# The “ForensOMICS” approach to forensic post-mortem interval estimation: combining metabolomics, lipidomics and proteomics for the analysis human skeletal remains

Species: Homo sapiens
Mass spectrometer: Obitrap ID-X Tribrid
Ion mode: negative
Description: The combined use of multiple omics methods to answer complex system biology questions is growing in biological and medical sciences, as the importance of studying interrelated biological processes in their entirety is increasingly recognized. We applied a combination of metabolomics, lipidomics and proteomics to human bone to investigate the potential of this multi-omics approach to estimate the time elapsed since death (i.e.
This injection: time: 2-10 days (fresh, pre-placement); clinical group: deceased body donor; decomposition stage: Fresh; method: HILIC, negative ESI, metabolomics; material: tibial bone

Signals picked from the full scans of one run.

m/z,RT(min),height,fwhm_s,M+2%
639.518,9.12,6.9e4,6,-
529.460,9.12,6.6e4,5,-
359.260,9.12,4.0e4,17,-
491.400,9.12,3.8e4,12,-
970.741,9.12,3.0e4,12,-
682.524,9.13,9.4e4,5,-
941.718,9.13,7.4e4,15,-
838.613,9.13,5.2e4,16,-
1035.724,9.13,4.3e4,13,-
637.321,9.13,3.1e4,10,-
867.588,9.13,3.1e4,16,-
759.612,9.13,3.1e4,10,-
841.637,9.14,1.4e5,5,-
859.627,9.14,3.0e4,3,-
831.610,9.15,3.4e4,7,60
369.157,9.16,1.3e5,187,-
791.638,9.16,1.1e5,5,-
708.544,9.16,4.3e4,6,-
489.284,9.16,3.6e4,25,-
1061.742,9.16,3.5e4,13,-
1102.875,9.16,3.3e4,10,-
495.360,9.16,3.0e4,21,-
858.629,9.17,3.9e4,3,-
939.674,9.18,7.3e4,4,-
990.644,9.18,6.9e4,6,-
857.627,9.18,4.2e4,3,-
406.268,9.19,1.0e5,14,-
726.622,9.19,9.7e4,5,-
995.763,9.19,6.7e4,17,-
596.560,9.19,5.0e4,6,-
626.570,9.19,4.6e4,6,-
377.299,9.19,3.3e4,66,-
895.578,9.19,3.0e4,12,-
879.552,9.19,2.9e4,9,-
717.564,9.19,2.8e4,10,-
807.427,9.19,2.8e4,3,-
808.623,9.20,1.0e5,47,-
648.368,9.20,9.7e4,29,-
696.612,9.20,9.6e4,5,-
989.723,9.20,8.8e4,8,-
991.739,9.20,8.7e4,22,-
1036.743,9.20,8.5e4,5,-
849.656,9.20,6.4e4,4,52
832.450,9.20,4.6e4,29,-
716.593,9.20,4.4e4,6,-
983.732,9.20,4.1e4,10,64
1014.727,9.20,3.9e4,17,-
1058.634,9.20,3.7e4,3,-
1086.744,9.20,3.6e4,10,-
1057.631,9.20,3.4e4,5,-
370.158,9.20,3.4e4,82,-
752.409,9.20,3.3e4,35,-
1041.755,9.20,3.1e4,20,-
500.849,9.20,3.0e4,10,-
996.664,9.21,5.0e4,5,-
989.643,9.21,4.1e4,5,-
686.583,9.21,3.4e4,5,-
799.662,9.21,3.1e4,5,-
914.663,9.22,3.4e4,2,-
1004.720,9.23,1.5e5,6,26
1015.739,9.23,9.7e4,25,-
925.730,9.23,6.7e4,6,-
751.407,9.23,5.3e4,35,-
648.591,9.23,4.1e4,8,-
943.719,9.23,3.9e4,13,-
772.374,9.23,3.6e4,16,-
886.459,9.23,3.4e4,25,-
674.393,9.23,3.3e4,29,-
786.840,9.23,3.2e4,7,-
780.565,9.24,8.8e4,17,-
965.722,9.24,7.3e4,16,-
640.622,9.24,5.7e4,6,-
1020.737,9.24,4.6e4,4,-
1032.618,9.24,4.2e4,5,-
661.398,9.24,3.1e4,23,-
974.662,9.24,2.9e4,20,-
964.628,9.25,6.6e4,6,-
886.610,9.25,3.9e4,4,-
1037.631,9.25,3.8e4,3,-
458.860,9.25,3.8e4,32,-
376.902,9.25,2.9e4,33,-
520.908,9.26,1.3e5,32,-
612.546,9.26,1.1e5,5,32
703.597,9.26,6.5e4,3,-
969.645,9.26,6.3e4,5,-
992.739,9.26,5.8e4,18,-
823.643,9.26,5.2e4,3,-
736.552,9.26,4.8e4,4,-
963.629,9.26,4.5e4,5,-
1113.736,9.26,3.6e4,9,-
721.409,9.26,3.2e4,12,-
891.630,9.26,3.1e4,3,-
406.305,9.26,3.0e4,29,-
636.822,9.26,2.8e4,8,-
1045.749,9.27,1.2e5,14,29
997.730,9.27,8.7e4,23,-
966.726,9.27,5.4e4,14,-
650.366,9.27,4.1e4,12,-
677.581,9.28,1.2e5,4,-
704.548,9.28,4.9e4,2,-
1023.747,9.28,4.7e4,21,-
672.491,9.28,4.3e4,4,-
751.499,9.28,3.8e4,21,-
649.370,9.28,3.4e4,35,-
588.895,9.29,7.9e4,30,-
592.564,9.29,4.8e4,6,-
786.839,9.29,4.8e4,14,-
674.489,9.29,4.6e4,3,-
697.615,9.29,3.2e4,3,-
797.397,9.29,3.1e4,28,-
488.891,9.29,3.1e4,3,-
726.520,9.30,6.6e4,4,-
803.587,9.30,3.8e4,13,-
979.672,9.30,3.4e4,21,-
492.896,9.30,3.2e4,32,-
642.835,9.30,2.9e4,3,-
594.835,9.30,2.8e4,12,-
877.698,9.31,6.7e4,5,-
644.593,9.31,6.0e4,7,-
784.610,9.31,5.9e4,5,-
724.522,9.31,5.6e4,5,-
820.558,9.31,5.1e4,4,-
748.559,9.31,4.7e4,5,83
678.585,9.31,4.3e4,5,-
734.627,9.31,3.3e4,4,-
826.579,9.31,6.9e4,8,-
700.606,9.31,3.7e4,7,-
729.612,9.32,1.4e5,5,15
976.749,9.32,9.2e4,24,-
756.579,9.32,3.9e4,6,-
464.876,9.32,3.2e4,32,-
964.709,9.32,2.8e4,12,-
670.596,9.33,5.1e4,5,-
1179.590,9.34,3.6e4,5,-
676.391,9.34,3.5e4,17,-
1039.604,9.34,3.3e4,5,-
1019.769,9.34,3.0e4,8,-
379.920,9.34,2.8e4,35,-
999.744,9.35,1.4e5,31,-
975.628,9.35,1.1e5,5,-
1049.632,9.35,1.0e5,5,23
903.630,9.35,8.6e4,5,44
1043.615,9.35,8.4e4,5,-
1017.753,9.35,8.2e4,19,-
1117.619,9.35,7.8e4,4,-
703.596,9.35,7.6e4,5,-
971.617,9.35,5.2e4,5,-
362.939,9.35,4.8e4,35,-
1185.605,9.35,3.8e4,4,-
926.655,9.35,3.5e4,7,-
700.505,9.35,3.0e4,6,-
870.631,9.35,2.9e4,24,-
835.645,9.36,1.0e5,5,58
785.648,9.36,6.4e4,6,-
1111.603,9.36,4.8e4,5,-
1107.590,9.36,3.2e4,3,-
618.578,9.36,3.1e4,4,-
730.562,9.36,3.0e4,5,-
794.544,9.37,2.9e4,6,-
508.347,9.39,1.0e5,36,-
1001.759,9.40,1.2e5,27,-
757.620,9.40,4.9e4,5,-
716.617,9.40,3.6e4,9,-
698.794,9.40,3.5e4,12,-
827.582,9.40,3.5e4,17,-
430.858,9.40,3.0e4,32,-
739.535,9.40,2.9e4,3,-
508.874,9.41,1.2e5,33,-
759.521,9.41,1.1e5,76,-
510.879,9.41,7.5e4,30,-
762.454,9.41,7.2e4,28,-
1025.760,9.41,5.2e4,24,-
690.389,9.41,2.8e4,10,-
631.344,9.41,2.8e4,45,-
656.882,9.42,4.0e4,29,-
892.676,9.42,3.9e4,7,-
875.683,9.43,6.4e4,5,-
1008.772,9.43,5.0e4,19,-
364.876,9.43,2.8e4,24,-
509.349,9.44,4.2e4,14,-
714.840,9.44,2.8e4,12,-
436.875,9.45,9.6e4,29,-
442.892,9.45,9.3e4,29,-
578.866,9.45,6.4e4,28,-
517.297,9.45,5.7e4,44,-
776.810,9.45,3.4e4,29,-
1004.779,9.45,3.3e4,24,-
637.321,9.45,3.1e4,18,-
494.833,9.45,3.1e4,17,-
524.033,9.46,6.6e4,3,-
530.888,9.46,6.0e4,3,-
830.669,9.46,5.9e4,5,-
702.807,9.46,3.7e4,14,-
441.278,9.46,3.7e4,27,-
438.872,9.46,3.4e4,28,-
530.865,9.46,2.9e4,29,-
605.334,9.46,2.8e4,18,-
576.861,9.47,1.1e5,32,-
650.865,9.47,9.9e4,30,-
634.820,9.47,4.2e4,15,-
